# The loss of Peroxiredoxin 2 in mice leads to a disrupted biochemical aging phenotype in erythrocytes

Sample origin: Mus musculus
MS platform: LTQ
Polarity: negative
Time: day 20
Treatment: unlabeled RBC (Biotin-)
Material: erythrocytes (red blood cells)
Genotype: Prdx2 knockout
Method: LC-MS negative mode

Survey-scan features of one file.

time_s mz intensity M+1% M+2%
298 724.3 1.8e3 - -
298 496.3 1.7e3 - -
298 624.6 1.7e3 - -
298 666.3 1.7e3 - -
298 438.7 1.4e3 - -
298 312.3 6.5e3 - -
298 462.5 2.3e3 - -
298 606.2 2.3e3 - -
298 419.0 1.9e3 - -
298 524.0 1.4e3 - -
298 821.3 1.4e3 - -
299 174.3 3.6e3 - -
299 502.5 2.9e3 - -
299 356.3 2.7e3 - -
299 425.2 2.3e3 - -
299 406.1 2.0e3 - -
299 668.3 1.5e3 - -
299 731.8 1.4e3 - -
299 456.1 3.4e3 - -
299 400.1 3.0e3 - -
299 384.7 2.4e3 - -
299 518.2 1.8e3 - -
299 528.3 1.6e3 - -
299 465.0 1.5e3 - -
299 399.1 5.6e3 - -
299 140.2 4.2e3 - -
299 526.2 3.6e3 48 -
299 424.1 2.1e3 - -
299 349.4 2.0e3 - -
299 393.5 1.9e3 - -
299 492.3 1.9e3 - -
299 402.5 1.3e3 - -
300 301.2 5.7e3 - -
300 276.2 1.4e3 - -
300 449.3 1.1e4 29 -
300 328.6 5.3e3 - -
300 375.1 2.8e3 - -
300 485.0 2.0e3 - -
300 479.7 1.9e3 - -
300 632.1 1.9e3 55 -
